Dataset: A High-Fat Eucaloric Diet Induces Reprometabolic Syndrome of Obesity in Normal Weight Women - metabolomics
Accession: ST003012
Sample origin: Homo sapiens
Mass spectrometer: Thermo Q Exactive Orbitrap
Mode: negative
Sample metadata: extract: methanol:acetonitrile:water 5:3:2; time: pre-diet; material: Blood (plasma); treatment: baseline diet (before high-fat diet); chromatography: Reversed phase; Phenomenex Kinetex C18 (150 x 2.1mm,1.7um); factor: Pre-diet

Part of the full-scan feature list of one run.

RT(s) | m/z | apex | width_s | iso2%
236 | 352.857 | 4.0e4 | 3 | -
236 | 232.925 | 2.1e5 | 11 | -
236 | 234.920 | 1.4e5 | 10 | -
236 | 312.899 | 5.4e4 | 7 | -
236 | 164.947 | 4.0e4 | 5 | -
236 | 194.923 | 3.1e4 | 10 | -
236 | 178.965 | 2.9e4 | 8 | -
236 | 206.944 | 1.9e5 | 17 | -
236 | 72.992 | 1.9e5 | 10 | -
236 | 162.934 | 1.1e5 | 17 | -
236 | 192.928 | 8.8e4 | 14 | -
236 | 240.945 | 4.4e4 | 5 | -
236 | 311.897 | 3.6e4 | 8 | -
236 | 144.976 | 3.3e4 | 3 | -
236 | 186.929 | 2.6e4 | 2 | -
236 | 142.989 | 2.4e4 | 2 | -
237 | 160.938 | 2.9e5 | 16 | -
237 | 243.909 | 2.9e5 | 17 | -
237 | 116.924 | 2.1e5 | 12 | -
237 | 149.936 | 1.2e5 | 15 | -
237 | 162.967 | 6.8e4 | 4 | -
237 | 292.946 | 4.7e4 | 6 | -
237 | 236.878 | 4.0e4 | 5 | -
237 | 210.900 | 3.7e4 | 16 | -
237 | 276.949 | 3.6e4 | 5 | -
237 | 208.934 | 3.3e4 | 6 | -
237 | 260.902 | 3.2e4 | 11 | -
237 | 109.003 | 2.6e4 | 8 | -
237 | 207.105 | 3.1e4 | 8 | -
237 | 153.029 | 2.7e4 | 4 | -
237 | 119.923 | 3.2e4 | 5 | -
238 | 102.932 | 3.6e4 | 4 | -
238 | 171.138 | 4.1e4 | 27 | -
238 | 235.920 | 2.4e4 | 2 | -
238 | 310.903 | 7.0e4 | 10 | -
238 | 316.890 | 6.7e4 | 9 | -
239 | 292.891 | 4.7e4 | 8 | -
239 | 96.044 | 4.0e4 | 22 | -
239 | 138.889 | 2.6e4 | 15 | -
239 | 140.939 | 2.5e4 | 3 | -
239 | 196.885 | 2.1e5 | 15 | -
239 | 275.881 | 8.7e4 | 16 | -
239 | 117.066 | 6.1e4 | 20 | -
239 | 108.038 | 2.9e4 | 3 | -
239 | 199.073 | 2.6e4 | 8 | -
239 | 146.922 | 1.3e5 | 14 | -
239 | 193.926 | 8.5e4 | 16 | -
239 | 148.918 | 6.2e4 | 12 | -
239 | 123.901 | 4.0e4 | 16 | -
239 | 188.949 | 3.7e4 | 6 | -
239 | 203.067 | 3.0e4 | 15 | -
239 | 77.013 | 2.7e4 | 5 | -
239 | 111.038 | 2.4e4 | 2 | -
239 | 171.946 | 2.4e4 | 4 | -
239 | 175.861 | 2.4e4 | 7 | -
239 | 300.900 | 2.4e4 | 3 | -
239 | 112.998 | 2.3e4 | 3 | -
241 | 188.082 | 2.7e4 | 4 | -
241 | 215.914 | 2.2e4 | 3 | -
241 | 90.026 | 4.8e4 | 8 | -
241 | 127.039 | 3.5e4 | 15 | -
241 | 98.955 | 8.4e4 | 14 | -
241 | 201.858 | 4.7e4 | 14 | -
241 | 239.105 | 3.0e4 | 4 | -
241 | 255.100 | 2.9e4 | 5 | -
241 | 213.078 | 2.8e4 | 4 | -
241 | 115.002 | 2.7e4 | 4 | -
241 | 131.016 | 2.3e4 | 3 | -
242 | 214.859 | 2.3e5 | 13 | -
242 | 197.903 | 7.2e4 | 19 | -
242 | 293.892 | 2.9e4 | 5 | -
242 | 234.820 | 4.6e4 | 8 | -
242 | 206.961 | 3.5e4 | 6 | -
242 | 102.932 | 3.1e4 | 2 | -
242 | 134.054 | 3.0e4 | 4 | -
242 | 197.885 | 2.7e4 | 8 | -
242 | 215.859 | 2.6e4 | 6 | -
242 | 199.850 | 6.8e4 | 8 | -
242 | 199.919 | 5.6e4 | 19 | -
242 | 276.821 | 3.6e4 | 6 | -
242 | 297.829 | 3.5e4 | 9 | -
242 | 289.897 | 3.0e4 | 8 | -
242 | 163.050 | 3.0e4 | 2 | -
242 | 108.038 | 2.9e4 | 2 | -
243 | 218.852 | 1.3e5 | 13 | -
243 | 154.974 | 6.1e4 | 12 | -
243 | 147.920 | 5.0e4 | 23 | -
243 | 83.032 | 4.2e4 | 24 | -
244 | 116.893 | 4.1e4 | 18 | -
244 | 172.051 | 4.5e4 | 21 | -
244 | 218.068 | 3.4e4 | 17 | -
244 | 213.078 | 3.2e4 | 3 | -
244 | 149.071 | 2.5e4 | 7 | -
245 | 192.077 | 6.1e4 | 26 | -
245 | 114.935 | 5.5e4 | 10 | -
245 | 207.088 | 4.5e4 | 12 | -
245 | 199.062 | 4.3e4 | 15 | -
245 | 217.073 | 4.0e4 | 16 | -
245 | 202.903 | 3.6e4 | 17 | -
245 | 372.809 | 3.5e4 | 9 | -
245 | 145.040 | 2.8e4 | 5 | -
245 | 125.928 | 2.6e4 | 2 | -
245 | 246.100 | 2.5e4 | 3 | -
245 | 316.779 | 2.1e5 | 8 | 11
245 | 292.837 | 1.5e5 | 9 | -
245 | 314.785 | 3.5e4 | 7 | -
245 | 232.084 | 3.4e4 | 20 | -
245 | 394.756 | 3.4e4 | 2 | -
245 | 220.084 | 3.2e4 | 16 | -
245 | 116.941 | 3.0e4 | 3 | -
245 | 229.084 | 2.8e4 | 13 | -
245 | 182.950 | 2.3e4 | 3 | -
245 | 73.039 | 2.2e4 | 2 | -
245 | 135.894 | 2.5e5 | 17 | -
245 | 158.035 | 4.9e4 | 16 | -
245 | 159.030 | 4.5e4 | 24 | -
245 | 181.072 | 4.0e4 | 21 | -
245 | 215.093 | 3.2e4 | 4 | -
245 | 206.068 | 3.2e4 | 11 | -
245 | 195.088 | 3.0e4 | 4 | -
245 | 164.065 | 2.8e4 | 10 | -
245 | 179.093 | 2.5e4 | 5 | -
246 | 121.039 | 3.2e5 | 22 | -
246 | 160.051 | 1.8e5 | 16 | -
246 | 154.061 | 1.5e5 | 36 | -
246 | 285.990 | 1.3e5 | 11 | -
246 | 137.891 | 9.5e4 | 17 | -
246 | 196.894 | 8.6e4 | 12 | -
246 | 134.896 | 5.7e4 | 8 | -
246 | 117.019 | 5.3e4 | 26 | -
246 | 139.061 | 4.6e4 | 21 | -
246 | 203.057 | 4.3e4 | 19 | -
246 | 299.777 | 3.9e4 | 7 | -
246 | 288.899 | 3.8e4 | 16 | -
246 | 165.934 | 3.4e4 | 5 | -
246 | 131.060 | 2.8e4 | 9 | -
246 | 178.950 | 2.6e4 | 7 | -
246 | 200.858 | 1.9e5 | 14 | -
246 | 143.915 | 3.1e4 | 18 | -
246 | 102.932 | 3.1e4 | 3 | -
246 | 274.884 | 6.9e4 | 17 | -
247 | 276.879 | 3.2e4 | 18 | -
247 | 104.034 | 2.6e4 | 7 | -
247 | 221.068 | 2.5e4 | 10 | -
248 | 337.797 | 1.6e5 | 15 | -
248 | 334.798 | 1.4e5 | 15 | -
248 | 96.976 | 1.0e5 | 6 | -
248 | 339.797 | 9.4e4 | 20 | -
248 | 244.925 | 8.0e4 | 24 | -
248 | 181.966 | 2.5e4 | 3 | -
248 | 173.997 | 2.3e4 | 2 | -
248 | 165.018 | 3.0e4 | 7 | -
248 | 207.105 | 2.7e4 | 9 | -
249 | 237.992 | 3.0e4 | 10 | -
250 | 130.982 | 2.1e5 | 10 | -
250 | 88.987 | 1.9e5 | 16 | -
250 | 224.974 | 1.2e5 | 10 | -
250 | 94.028 | 1.1e5 | 22 | -
250 | 78.958 | 9.0e4 | 21 | -
250 | 112.050 | 8.8e4 | 19 | -
250 | 114.987 | 6.4e4 | 9 | -
250 | 196.905 | 5.5e4 | 9 | -
250 | 256.927 | 5.5e4 | 13 | -
250 | 202.026 | 5.0e4 | 6 | -
250 | 117.003 | 4.3e4 | 13 | -
250 | 182.961 | 4.3e4 | 12 | -
250 | 210.921 | 4.2e4 | 7 | -
250 | 123.038 | 3.6e4 | 30 | -
250 | 130.956 | 3.0e4 | 5 | -
250 | 190.888 | 2.6e4 | 21 | -
250 | 260.818 | 2.4e4 | 18 | -
250 | 158.892 | 3.6e5 | 27 | -
250 | 164.895 | 3.6e5 | 28 | -
250 | 240.871 | 3.6e5 | 36 | -
250 | 238.870 | 2.6e5 | 32 | -
250 | 240.933 | 2.6e5 | 12 | -
250 | 237.871 | 2.3e5 | 35 | -
250 | 234.872 | 2.2e5 | 32 | -
250 | 174.946 | 2.2e5 | 25 | -
250 | 340.796 | 2.0e5 | 15 | 34
250 | 236.992 | 1.9e5 | 11 | -
250 | 180.965 | 1.8e5 | 10 | -
250 | 210.958 | 1.7e5 | 12 | -
250 | 338.795 | 1.5e5 | 15 | -
250 | 242.873 | 1.5e5 | 36 | -
250 | 144.998 | 1.5e5 | 10 | -
250 | 209.961 | 1.4e5 | 10 | -
250 | 239.871 | 1.3e5 | 36 | -
250 | 189.007 | 1.1e5 | 10 | -
250 | 254.949 | 1.1e5 | 11 | -
250 | 223.977 | 9.9e4 | 11 | -
250 | 194.981 | 9.1e4 | 8 | -
250 | 188.009 | 8.7e4 | 8 | -
250 | 134.959 | 8.5e4 | 8 | -
250 | 230.909 | 8.1e4 | 22 | -
250 | 152.970 | 7.7e4 | 8 | -
250 | 242.930 | 5.6e4 | 13 | -
250 | 184.903 | 5.4e4 | 11 | -
250 | 147.030 | 5.0e4 | 18 | -
250 | 85.039 | 4.7e4 | 30 | -
250 | 165.041 | 4.6e4 | 30 | -
250 | 204.904 | 4.4e4 | 11 | -
250 | 124.039 | 4.1e4 | 34 | -
250 | 122.024 | 4.1e4 | 27 | -
250 | 133.922 | 4.0e4 | 12 | -
250 | 242.911 | 3.9e4 | 17 | -
250 | 262.881 | 3.9e4 | 10 | -
250 | 150.889 | 3.8e4 | 27 | -
250 | 201.904 | 3.8e4 | 11 | -
250 | 198.918 | 3.8e4 | 8 | -
250 | 238.990 | 3.6e4 | 9 | -
250 | 256.946 | 3.1e4 | 7 | -
250 | 230.948 | 3.0e4 | 7 | -
250 | 121.003 | 2.9e4 | 23 | -
250 | 290.895 | 2.8e4 | 4 | -
250 | 300.900 | 2.7e4 | 11 | -
250 | 259.819 | 2.6e4 | 16 | -
250 | 96.027 | 2.2e4 | 3 | -
250 | 198.931 | 2.1e4 | 3 | -
250 | 90.932 | 2.0e4 | 3 | -
250 | 236.870 | 1.5e5 | 32 | -
250 | 241.933 | 5.3e4 | 10 | -
250 | 129.003 | 3.9e4 | 21 | -
250 | 116.934 | 3.4e4 | 9 | -
250 | 286.998 | 3.3e4 | 13 | -
250 | 262.819 | 3.1e4 | 19 | -
250 | 92.013 | 2.9e4 | 9 | -
250 | 293.892 | 2.5e4 | 4 | -
250 | 140.939 | 2.3e4 | 3 | -
250 | 210.900 | 2.2e4 | 16 | -
251 | 98.035 | 1.6e5 | 22 | -
251 | 117.931 | 3.3e4 | 8 | -
251 | 77.013 | 2.7e4 | 6 | -
251 | 132.922 | 2.7e5 | 26 | -
251 | 336.796 | 7.8e4 | 15 | -
251 | 148.949 | 2.6e4 | 7 | -
251 | 140.045 | 2.3e5 | 29 | -
251 | 139.050 | 1.8e5 | 21 | -
251 | 96.976 | 1.2e5 | 6 | -
251 | 169.061 | 8.3e4 | 22 | -
251 | 149.035 | 5.6e4 | 16 | -
251 | 167.057 | 5.2e4 | 20 | -
251 | 177.041 | 4.7e4 | 20 | -
251 | 194.057 | 4.5e4 | 31 | -
251 | 196.072 | 4.0e4 | 18 | -
251 | 208.072 | 3.6e4 | 16 | -
251 | 142.061 | 3.4e4 | 14 | -
251 | 171.077 | 2.8e4 | 7 | -
251 | 125.928 | 2.7e4 | 18 | -
251 | 336.957 | 2.5e4 | 5 | -
251 | 189.041 | 2.2e4 | 8 | -
251 | 178.073 | 2.0e4 | 3 | -
252 | 198.905 | 1.9e4 | 8 | -
252 | 223.083 | 2.5e4 | 6 | -
253 | 203.990 | 2.8e4 | 12 | -
253 | 196.910 | 1.8e4 | 5 | -
253 | 212.937 | 2.9e4 | 15 | -
254 | 238.954 | 6.4e4 | 19 | -
254 | 317.779 | 2.0e4 | 2 | -
254 | 171.040 | 1.9e4 | 3 | -
254 | 115.002 | 2.0e4 | 32 | -
254 | 217.003 | 2.2e5 | 18 | -
254 | 118.965 | 9.8e4 | 18 | -
254 | 260.902 | 3.7e4 | 14 | -
254 | 172.885 | 3.4e4 | 16 | -
254 | 116.914 | 2.4e4 | 4 | -
254 | 96.027 | 2.0e4 | 5 | -
254 | 290.894 | 1.9e4 | 3 | -
255 | 246.887 | 5.1e4 | 16 | -
255 | 178.932 | 4.6e4 | 17 | -
255 | 256.910 | 4.2e4 | 17 | -
255 | 116.940 | 1.9e4 | 10 | -
255 | 100.998 | 7.6e4 | 3 | -
256 | 146.960 | 3.0e5 | 22 | -
256 | 126.038 | 2.5e4 | 2 | -
256 | 253.866 | 2.4e4 | 3 | -
256 | 269.983 | 2.2e4 | 14 | -
256 | 165.066 | 2.2e4 | 2 | -
256 | 192.964 | 2.1e4 | 12 | -
256 | 207.052 | 1.8e4 | 3 | -
256 | 133.059 | 1.8e4 | 3 | -
256 | 171.077 | 1.7e4 | 3 | -
257 | 164.926 | 1.9e4 | 7 | -
257 | 134.896 | 3.1e4 | 11 | -
257 | 214.896 | 1.9e4 | 7 | -
257 | 130.928 | 1.4e4 | 7 | -
257 | 131.081 | 1.5e4 | 3 | -
258 | 183.934 | 1.8e4 | 12 | -
258 | 115.943 | 1.4e4 | 9 | -
258 | 116.936 | 1.4e4 | 3 | -
258 | 196.943 | 5.3e4 | 22 | -
258 | 168.948 | 2.9e4 | 23 | -
258 | 258.906 | 1.8e4 | 9 | -
258 | 316.890 | 1.4e4 | 2 | -
259 | 150.937 | 5.2e4 | 19 | -
259 | 132.981 | 4.8e4 | 18 | -
259 | 200.880 | 4.3e4 | 18 | -
259 | 90.970 | 3.6e4 | 17 | -
259 | 221.068 | 2.1e4 | 9 | -
259 | 98.938 | 1.8e4 | 3 | -
259 | 139.943 | 1.7e4 | 7 | -
259 | 290.895 | 1.6e4 | 3 | -
259 | 252.970 | 1.5e4 | 4 | -
259 | 160.917 | 1.5e4 | 6 | -
259 | 104.017 | 1.3e4 | 2 | -
259 | 116.936 | 1.3e4 | 3 | -
259 | 224.938 | 1.3e5 | 18 | -
259 | 113.925 | 1.9e4 | 3 | -
259 | 317.779 | 1.6e4 | 2 | -
259 | 272.959 | 1.6e4 | 2 | -
260 | 230.948 | 1.3e4 | 2 | -
260 | 96.027 | 1.6e4 | 17 | -
261 | 207.052 | 1.6e4 | 6 | -
261 | 189.041 | 1.3e4 | 11 | -
261 | 159.030 | 1.7e4 | 11 | -
262 | 163.050 | 1.4e4 | 10 | -
262 | 219.088 | 1.3e4 | 3 | -
263 | 83.026 | 2.0e4 | 16 | -
263 | 113.925 | 1.2e4 | 7 | -
263 | 99.007 | 1.8e4 | 3 | -
263 | 211.919 | 1.4e4 | 3 | -
264 | 187.888 | 1.2e4 | 20 | -
264 | 198.905 | 1.1e4 | 7 | -
264 | 272.861 | 2.3e4 | 18 | -
264 | 241.870 | 1.7e4 | 20 | -
264 | 269.861 | 1.7e4 | 22 | -
264 | 111.007 | 1.6e4 | 5 | -
264 | 172.965 | 1.6e4 | 6 | -
264 | 154.974 | 1.4e4 | 6 | -
264 | 198.901 | 1.3e4 | 8 | -
264 | 172.949 | 1.3e4 | 4 | -
264 | 258.868 | 1.3e4 | 7 | -
265 | 256.866 | 3.2e4 | 29 | -
265 | 254.865 | 2.5e4 | 27 | -
265 | 253.866 | 2.3e4 | 16 | -
265 | 158.035 | 1.8e4 | 9 | -
265 | 196.910 | 1.7e4 | 5 | -
265 | 187.097 | 1.4e4 | 5 | -
265 | 255.866 | 1.4e4 | 5 | -
265 | 116.948 | 1.2e4 | 2 | -
266 | 192.041 | 1.8e4 | 5 | -
266 | 155.056 | 1.5e4 | 18 | -
266 | 200.067 | 1.4e4 | 16 | -
266 | 230.948 | 1.3e4 | 3 | -
266 | 66.016 | 1.1e4 | 5 | -
266 | 117.931 | 1.4e4 | 8 | -
267 | 250.867 | 2.0e4 | 18 | -
268 | 288.899 | 1.0e4 | 5 | -
268 | 117.931 | 1.0e4 | 8 | -
269 | 94.976 | 2.1e4 | 20 | -
269 | 161.012 | 1.5e4 | 20 | -
269 | 266.862 | 1.3e4 | 22 | -
269 | 151.014 | 1.3e4 | 14 | -
269 | 133.013 | 1.3e4 | 6 | -
269 | 109.014 | 1.1e4 | 2 | -
269 | 116.934 | 1.1e4 | 10 | -
269 | 187.072 | 1.1e4 | 3 | -
269 | 139.061 | 1.2e4 | 2 | -
269 | 122.043 | 1.0e4 | 4 | -
270 | 270.860 | 1.6e4 | 17 | -
270 | 172.965 | 1.3e4 | 4 | -
270 | 214.949 | 1.2e4 | 16 | -
270 | 252.865 | 1.0e4 | 10 | -
270 | 124.003 | 1.5e4 | 26 | -
270 | 188.057 | 1.0e4 | 3 | -
270 | 129.018 | 9.6e3 | 2 | -
270 | 145.086 | 1.2e4 | 15 | -
270 | 183.934 | 1.0e4 | 8 | -
270 | 168.910 | 9.2e3 | 5 | -
271 | 255.866 | 1.4e4 | 3 | -
272 | 77.968 | 1.3e4 | 3 | -
272 | 117.003 | 1.2e4 | 16 | -
272 | 88.039 | 1.1e4 | 7 | -
272 | 113.925 | 1.1e4 | 4 | -
273 | 196.910 | 1.2e4 | 16 | -
273 | 258.868 | 1.2e4 | 3 | -
273 | 105.029 | 9.7e3 | 5 | -
273 | 198.905 | 9.4e3 | 6 | -
274 | 212.067 | 1.3e4 | 10 | -
274 | 203.067 | 1.3e4 | 10 | -
274 | 311.902 | 1.2e4 | 24 | -
274 | 288.899 | 1.1e4 | 2 | -
274 | 145.922 | 1.1e4 | 5 | -
274 | 176.057 | 1.0e4 | 5 | -
274 | 129.018 | 1.0e4 | 5 | -
275 | 139.061 | 1.0e4 | 5 | -
275 | 131.081 | 1.0e4 | 3 | -
275 | 137.023 | 9.9e3 | 2 | -
275 | 184.889 | 9.4e3 | 3 | -
276 | 142.013 | 1.1e4 | 11 | -
276 | 215.914 | 1.3e4 | 13 | -
276 | 168.910 | 9.4e3 | 3 | -
276 | 117.931 | 9.0e3 | 4 | -
277 | 164.082 | 9.3e3 | 11 | -
277 | 192.041 | 8.9e3 | 5 | -
277 | 350.861 | 8.8e3 | 4 | -
277 | 198.901 | 8.8e3 | 5 | -
278 | 100.022 | 1.1e4 | 11 | -
278 | 150.946 | 1.1e4 | 16 | -
278 | 172.965 | 1.3e4 | 3 | -
